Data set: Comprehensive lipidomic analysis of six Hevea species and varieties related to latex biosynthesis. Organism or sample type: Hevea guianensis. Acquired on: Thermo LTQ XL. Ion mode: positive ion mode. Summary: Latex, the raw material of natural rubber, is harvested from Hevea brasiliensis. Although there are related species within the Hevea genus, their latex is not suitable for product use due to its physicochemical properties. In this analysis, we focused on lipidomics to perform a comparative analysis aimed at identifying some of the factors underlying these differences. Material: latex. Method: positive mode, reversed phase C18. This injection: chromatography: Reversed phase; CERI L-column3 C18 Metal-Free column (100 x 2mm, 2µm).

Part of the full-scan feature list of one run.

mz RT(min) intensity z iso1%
299.1 0.11 4.9e3 - -
503.1 0.26 1.8e3 - -
203.3 0.27 1.7e3 - -
341.1 0.32 2.8e3 - -
299.1 0.55 3.8e3 - -
223.1 0.58 2.2e3 - -
341.1 0.59 3.5e3 - -
341.1 0.67 4.0e3 - -
225.0 0.67 2.1e3 - -
359.0 0.73 4.0e3 - -
1106.6 0.76 3.5e3 - -
281.1 0.77 2.3e3 - -
429.1 0.86 3.7e3 - -
341.1 0.86 2.8e3 - -
281.1 0.94 2.2e3 - -
221.1 1.01 3.9e3 - -
210.9 1.02 1.3e3 - -
1146.6 1.09 2.5e3 - -
503.1 1.19 4.5e3 - -
277.1 1.19 3.8e3 - -
503.1 1.23 4.1e3 - -
385.3 1.29 3.5e3 - -
298.2 1.34 3.5e3 - -
429.1 1.46 3.9e3 - -
202.1 1.46 3.0e3 - -
997.6 1.49 3.5e3 - -
221.1 1.50 3.9e3 - -
467.3 1.50 3.5e3 - -
503.3 1.51 4.0e3 - -
1146.6 1.51 2.7e3 - -
768.5 1.54 3.1e3 - -
1129.9 1.57 5.1e3 - -
223.1 1.63 2.1e3 - -
882.6 1.65 5.3e3 - -
429.1 1.69 3.8e3 - -
359.0 1.70 3.3e3 - -
341.1 1.70 3.1e3 - -
221.1 1.78 4.2e3 - -
996.6 1.79 3.1e3 - -
1129.9 1.85 4.9e3 - -
223.1 1.90 2.3e3 - -
1181.1 1.92 2.0e3 - -
341.1 1.93 3.2e3 - -
359.0 1.94 3.8e3 - -
382.0 1.96 1.9e3 - -
1146.6 1.98 3.0e3 - -
225.1 2.01 1.5e3 - -
429.1 2.04 3.8e3 - -
341.1 2.07 2.9e3 - -
503.1 2.20 2.9e3 - -
851.5 2.21 4.0e3 - -
341.1 2.22 3.4e3 - -
221.1 2.24 4.8e3 - -
216.9 2.29 1.4e3 - -
503.1 2.32 4.2e3 - -
851.5 2.34 2.2e3 - -
299.1 2.35 5.0e3 - -
427.1 2.35 2.6e3 - -
281.0 2.38 4.8e3 - -
415.2 2.38 3.5e3 - -
341.1 2.43 3.7e3 - -
1163.6 2.44 1.8e3 - -
429.1 2.53 3.7e3 - -
223.1 2.55 2.0e3 - -
617.4 2.56 4.1e3 - -
1146.6 2.62 2.8e3 - -
223.1 2.67 2.3e3 - -
341.1 2.68 2.6e3 - -
416.2 2.69 3.0e3 - -
341.1 2.71 2.6e3 - -
432.2 2.88 3.1e3 - -
203.3 2.88 1.5e3 - -
263.1 2.89 4.2e3 - -
341.1 2.99 2.1e3 - -
429.1 3.00 3.7e3 - -
1163.6 3.24 2.2e3 - -
221.1 3.34 4.1e3 - -
416.2 3.39 3.2e3 - -
503.1 3.50 2.7e3 - -
219.1 3.54 1.9e3 - -
1181.1 3.62 1.9e3 - -
221.1 3.73 4.3e3 - -
359.0 3.73 3.9e3 - -
341.1 3.79 3.5e3 - -
429.1 3.94 4.1e3 - -
1146.6 3.94 3.2e3 - -
503.1 4.00 3.1e3 - -
341.1 4.01 2.7e3 - -
503.1 4.09 3.1e3 - -
341.1 4.09 2.4e3 - -
299.1 4.13 3.7e3 - -
299.1 4.17 4.6e3 - -
341.1 4.20 3.2e3 - -
1163.7 4.22 1.9e3 - -
221.1 4.23 4.1e3 - -
359.0 4.23 3.4e3 - -
223.1 4.24 2.6e3 - -
341.1 4.26 3.8e3 - -
503.1 4.43 2.8e3 - -
341.1 4.49 3.8e3 - -
